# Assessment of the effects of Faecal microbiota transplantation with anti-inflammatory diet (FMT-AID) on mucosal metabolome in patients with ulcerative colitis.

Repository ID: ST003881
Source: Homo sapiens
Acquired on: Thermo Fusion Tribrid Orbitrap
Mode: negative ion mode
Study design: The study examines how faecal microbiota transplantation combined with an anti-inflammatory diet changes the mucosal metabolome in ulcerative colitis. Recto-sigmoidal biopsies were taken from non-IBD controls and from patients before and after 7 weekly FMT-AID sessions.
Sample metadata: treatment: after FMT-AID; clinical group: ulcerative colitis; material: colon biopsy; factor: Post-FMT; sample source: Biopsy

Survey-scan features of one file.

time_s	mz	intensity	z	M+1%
542	262.912	1.5e4	-	-
542	195.066	1.0e4	-	-
542	145.942	9.7e3	-	-
542	328.890	9.0e3	-	-
542	301.166	8.7e3	-	-
542	269.212	8.2e3	-	-
542	301.202	6.7e3	-	-
544	418.235	8.6e4	-	-
544	372.229	5.2e4	-	-
544	194.924	4.8e4	-	-
544	504.181	3.1e4	-	-
544	104.954	2.4e4	-	-
544	299.919	1.4e4	-	-
544	364.997	1.4e4	-	-
544	390.875	1.4e4	-	-
544	232.932	1.0e4	-	-
544	102.949	9.2e3	-	-
544	313.047	8.8e3	-	-
544	196.922	7.3e3	-	-
546	640.291	3.1e4	-	-
546	179.071	2.9e4	-	-
546	417.213	2.1e4	-	-
546	255.160	1.5e4	-	-
546	260.902	1.3e4	-	-
546	183.103	1.1e4	-	-
546	464.879	8.3e3	-	-
548	169.087	8.1e4	-	-
548	102.957	5.7e4	-	-
548	260.916	3.9e4	-	-
548	446.906	3.5e4	-	-
548	724.166	2.7e4	-	-
548	387.239	2.5e4	-	-
548	475.198	2.3e4	-	-
548	235.098	2.1e4	-	-
548	203.129	1.9e4	-	-
548	413.255	1.7e4	-	-
548	237.112	1.7e4	-	-
548	267.088	1.5e4	-	-
548	306.919	1.4e4	-	-
548	273.171	1.2e4	-	-
548	224.057	1.1e4	-	-
548	373.133	1.0e4	-	-
548	297.244	9.8e3	-	-
548	374.907	8.8e3	-	-
548	221.987	7.3e3	-	-
550	431.171	9.4e4	-	-
550	378.919	7.9e4	-	-
550	325.166	7.3e4	1	19
550	91.013	4.5e4	-	-
550	289.070	3.9e4	-	-
550	90.993	3.6e4	-	-
550	353.199	3.1e4	-	-
550	255.073	1.7e4	-	-
550	473.239	1.7e4	-	-
550	330.899	1.4e4	-	-
550	130.928	1.2e4	-	-
550	112.972	1.0e4	-	-
551	316.948	8.2e4	-	-
551	237.113	6.9e4	-	-
551	241.145	4.3e4	-	-
551	383.208	4.0e4	-	-
551	446.203	3.9e4	-	-
551	291.160	3.2e4	-	-
551	328.904	3.2e4	-	-
551	198.932	2.8e4	-	-
551	199.134	2.3e4	-	-
551	299.166	2.0e4	-	-
551	625.262	2.0e4	-	-
551	613.294	1.7e4	2	59
551	257.176	1.6e4	-	-
551	261.150	1.4e4	-	-
551	238.078	1.2e4	-	-
551	447.144	1.1e4	-	-
551	125.035	1.1e4	-	-
551	260.030	1.0e4	-	-
551	359.208	9.7e3	-	-
551	257.919	9.0e3	-	-
553	225.150	3.3e4	-	-
553	415.270	3.1e4	-	-
553	226.966	2.4e4	-	-
553	297.171	2.2e4	-	-
553	238.932	1.8e4	-	-
553	215.922	1.5e4	-	-
553	259.155	1.5e4	-	-
553	259.192	1.4e4	-	-
553	232.000	1.4e4	-	-
553	100.935	1.1e4	-	-
553	384.149	1.0e4	-	-
553	395.208	8.0e3	-	-
553	371.190	8.0e3	-	-
555	289.106	7.5e4	-	-
555	357.093	6.8e4	-	-
555	227.129	5.4e4	-	-
555	357.062	4.3e4	-	-
555	294.171	3.3e4	-	-
555	371.244	2.6e4	-	-
555	327.218	2.2e4	-	-
555	472.246	1.7e4	-	-
555	413.201	1.1e4	-	-
555	481.300	9.3e3	-	-
555	375.231	8.7e3	-	-
555	397.169	8.6e3	-	-
557	411.239	5.9e4	1	23
557	431.229	5.1e4	-	-
557	415.234	4.5e4	-	-
557	437.216	3.9e4	-	-
557	297.135	3.6e4	-	-
557	335.102	3.4e4	-	-
557	399.203	3.1e4	-	-
557	230.122	2.9e4	-	-
557	267.160	2.8e4	-	-
557	524.279	2.5e4	-	-
557	221.118	2.2e4	-	-
557	405.205	2.0e4	-	-
557	279.124	1.9e4	-	-
557	417.190	1.5e4	-	-
557	394.891	1.4e4	-	-
557	487.237	1.3e4	-	-
557	345.229	9.8e3	-	-
557	588.331	8.5e3	-	-
557	156.996	8.4e3	-	-
557	155.002	7.7e3	-	-
559	272.187	5.8e4	-	-
559	294.184	4.7e4	-	-
559	469.227	4.4e4	1	26
559	279.160	4.0e4	-	-
559	393.228	3.8e4	-	-
559	271.155	1.9e4	-	-
559	403.270	1.5e4	-	-
559	676.163	1.4e4	-	-
559	447.135	1.0e4	-	-
560	383.244	8.6e4	1	27
560	177.092	4.4e4	-	-
560	209.155	3.1e4	-	-
560	397.221	1.7e4	-	-
560	397.206	1.6e4	-	-
560	429.249	1.4e4	-	-
560	208.922	9.0e3	-	-
560	397.227	8.4e3	-	-
562	658.173	1.0e5	1	35
562	269.140	9.6e4	1	19
562	431.171	8.3e4	-	-
562	632.173	8.1e4	-	-
562	682.150	7.0e4	1	42
562	487.193	4.2e4	-	-
562	650.139	4.1e4	-	-
562	481.176	3.8e4	-	-
562	293.180	3.6e4	-	-
562	233.118	3.4e4	-	-
562	375.185	3.3e4	-	-
562	750.138	2.4e4	-	-
562	189.128	2.3e4	-	-
562	399.149	1.7e4	-	-
562	285.171	1.1e4	-	-
562	397.061	1.1e4	-	-
562	299.259	1.1e4	-	-
562	556.331	9.7e3	-	-
564	419.184	1.0e5	1	23
564	728.156	5.8e4	-	-
564	514.285	5.8e4	1	30
564	187.007	5.2e4	-	-
564	389.210	3.7e4	-	-
564	301.166	1.4e4	-	-
564	537.326	1.4e4	-	-
564	431.265	1.2e4	-	-
564	484.276	1.1e4	-	-
564	196.011	1.1e4	-	-
564	399.221	9.9e3	-	-
564	283.138	9.0e3	-	-
564	327.164	8.7e3	-	-
564	115.923	8.4e3	-	-
564	568.266	7.0e3	-	-
565	421.221	4.5e4	-	-
565	247.170	2.7e4	-	-
565	441.250	2.1e4	-	-
565	239.060	1.7e4	-	-
567	403.190	8.5e4	-	-
567	227.048	6.5e4	-	-
567	430.208	5.9e4	-	-
567	499.164	2.9e4	-	-
567	223.134	2.6e4	-	-
567	405.187	2.4e4	-	-
569	464.277	6.2e4	1	25
569	191.108	4.7e4	-	-
569	311.186	4.0e4	-	-
569	795.504	4.0e4	1	42
569	105.062	3.3e4	-	-
569	229.045	2.0e4	-	-
569	105.063	1.6e4	-	-
569	105.313	1.4e4	-	-
569	372.902	9.6e3	-	-
571	420.153	8.8e4	-	-
571	420.273	5.3e4	-	-
571	316.948	4.7e4	-	-
571	173.539	3.8e4	-	-
571	378.919	3.2e4	-	-
571	420.278	2.5e4	-	-
571	420.283	1.9e4	-	-
571	326.903	1.3e4	-	-
571	396.890	1.1e4	-	-
